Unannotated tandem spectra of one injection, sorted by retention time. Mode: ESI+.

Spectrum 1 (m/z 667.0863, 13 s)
622.0276:100 145.0480:28 163.0582:14 623.0303:10 325.1120:10 127.0383:6 540.0098:6 417.1258:5 509.1356:5 426.1276:5 539.1452:4 588.1797:4 345.0999:4 407.1019:4

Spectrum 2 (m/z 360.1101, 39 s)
224.1042:100 181.0860:62 196.1067:37 195.1004:33 193.0851:22 163.0757:17 209.0785:15 168.0785:14 182.0869:11 176.0815:11 105.0326:9 149.0549:9 191.0201:8 225.1062:8

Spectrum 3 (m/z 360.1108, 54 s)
181.0848:100 224.1040:88 196.1081:43 195.1013:39 193.0847:27 168.0779:21 163.0736:12 191.0700:11 209.0796:11 165.0892:11 182.0880:10 105.0338:10 164.0822:10 225.1067:10

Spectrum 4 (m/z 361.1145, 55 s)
181.0856:100 224.1044:93 196.1080:39 195.1012:34 193.0857:19 163.0736:15 168.0759:14 225.1079:14 105.0341:10 209.0795:10 176.0820:9 177.0549:9 191.0695:9 153.0888:8

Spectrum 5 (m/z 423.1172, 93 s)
221.0328:100 277.0580:82 203.0218:64 185.0115:24 249.0277:14 222.0367:12 239.0446:11 149.0122:10 331.0712:10 131.0003:10 278.0640:8 267.0330:6 177.0445:5 295.0711:5

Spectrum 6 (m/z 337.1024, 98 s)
191.0278:100 337.1016:21 146.0596:20 209.0412:17 181.0085:13 101.0224:10 153.0131:10 192.0314:9 147.0458:8 151.0174:7 221.0323:6 234.1236:6 282.0298:5 203.0295:5

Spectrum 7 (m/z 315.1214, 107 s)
149.0600:100 105.0329:30 150.0611:13 149.0137:10 131.0028:9 194.0370:6 239.0431:4 203.0175:4

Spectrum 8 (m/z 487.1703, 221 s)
146.0594:100 174.0547:25 192.0643:13 147.0623:13 175.0578:6 109.0283:5 246.0751:4 300.0865:2

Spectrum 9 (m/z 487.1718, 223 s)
146.0597:100 177.0546:26 174.0532:26 234.1119:20 147.0621:11 163.0373:10 308.1969:9 484.2392:8 192.0655:7 322.2113:6 485.2437:6 109.0278:6 178.0545:5 484.2050:5

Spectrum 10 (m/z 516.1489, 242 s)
146.0592:100 174.0544:29 192.0665:14 435.1691:10 147.0618:10 453.1825:7 373.1659:5 163.0374:5 471.1920:4 454.1795:3 417.1611:3 175.0569:3 301.0581:3 337.1071:2

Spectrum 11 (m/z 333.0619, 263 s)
149.0591:100 105.0332:30 333.0625:12 150.0633:9 225.0404:3 275.1150:3 149.0128:2 331.2031:2

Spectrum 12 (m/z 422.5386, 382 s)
149.0130:100 130.9999:79 167.0196:59 112.9901:36

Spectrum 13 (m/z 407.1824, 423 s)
407.1826:100 269.0402:46 241.0420:4 239.0915:4

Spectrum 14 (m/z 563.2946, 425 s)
419.1743:100 401.1617:71 373.1822:57 239.0937:45 345.2042:45 437.1853:43 340.1587:32 373.6880:29 345.1518:29 364.1823:27 331.1514:26 336.1486:21 325.1549:21 227.0948:21

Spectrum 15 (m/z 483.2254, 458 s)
409.1887:100 427.2018:95 365.1996:45 445.2090:36 428.2019:35 383.2128:24 410.1959:21 391.1768:20 399.2036:19 465.2222:16 329.1277:15 347.1918:15 366.2055:12 311.1067:10

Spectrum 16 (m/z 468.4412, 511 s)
368.3531:100 468.4409:61 311.2928:54 466.5343:40 369.3551:30 328.3189:20 312.3004:16 123.1162:9 102.0918:6 370.3559:5

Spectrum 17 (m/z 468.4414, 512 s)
368.3535:100 468.4421:80 311.2934:64 466.5361:47 369.3577:37 312.2968:18 328.3219:14 102.0891:10 123.1169:6 370.3571:5

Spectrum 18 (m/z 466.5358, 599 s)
466.5334:100 332.1007:5

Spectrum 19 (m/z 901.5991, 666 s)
901.5970:100 417.2449:6 475.2859:5 591.3715:5 899.1096:4 649.4092:4 200.1200:4 707.4589:4 533.3344:4 899.6271:4 190.9037:3 258.1599:3 708.4625:3 229.1414:3

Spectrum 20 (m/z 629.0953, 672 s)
629.0916:100 117.0890:3 380.2493:3

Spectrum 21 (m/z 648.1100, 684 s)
648.1049:100 337.1030:54 338.1052:12 438.2925:6 447.3012:5 554.3658:5 475.2810:5

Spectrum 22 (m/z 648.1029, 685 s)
648.1017:100 337.1034:60 467.3152:6 338.1077:6 496.3303:5 452.2891:5 337.0531:4 447.2861:4

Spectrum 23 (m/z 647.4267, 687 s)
647.4230:100 337.1052:58 632.0848:13 621.4186:10 338.1102:9 467.3033:8 447.2991:7 632.4310:6

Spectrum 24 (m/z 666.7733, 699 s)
666.7697:100 651.4415:14 481.3069:10 417.2414:8 651.7587:8 533.3307:8

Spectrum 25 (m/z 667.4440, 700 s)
667.4492:100 649.4208:7 134.9995:6 409.2605:5 447.2902:5 438.7881:5 417.2383:5 467.3108:4 651.7596:4 452.2797:4 568.8743:4 651.4324:4 423.7621:3

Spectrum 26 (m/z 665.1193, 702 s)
651.7679:100 651.4312:72 475.2948:60 409.2568:58 200.1203:51 313.1984:46 158.9635:45 591.3912:44 175.1339:42 533.3237:41 663.4856:41 135.0057:36 351.2265:36 467.3063:35

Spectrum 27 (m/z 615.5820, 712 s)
615.5805:100

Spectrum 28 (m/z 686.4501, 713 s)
686.4524:100 683.4360:7 671.4486:6 533.3360:5 670.7787:5 671.1198:4 671.7903:4 481.3040:4 534.3335:3 591.3832:3

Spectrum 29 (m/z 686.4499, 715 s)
686.4499:100 671.4503:6 533.3351:5 475.2929:5 423.2696:5 671.1060:5 683.4394:4 452.2761:4 417.2541:4 655.4565:3 510.8253:3 184.8868:3 365.2224:3 649.4186:3

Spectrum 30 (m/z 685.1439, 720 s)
679.4538:100 670.7921:85 423.2662:74 496.3191:72 568.3667:68

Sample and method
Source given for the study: food metagenome
Acquired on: maXis
Study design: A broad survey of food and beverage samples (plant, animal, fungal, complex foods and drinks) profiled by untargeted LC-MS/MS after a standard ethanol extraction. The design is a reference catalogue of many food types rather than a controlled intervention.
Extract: ethanol-water (9:1)
Material: beverage
Setting: liquid
Method: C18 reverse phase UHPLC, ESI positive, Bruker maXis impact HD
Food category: beverage_alcoholic
Dataset: GFOP - Food - Beverage - Data set 1
Repository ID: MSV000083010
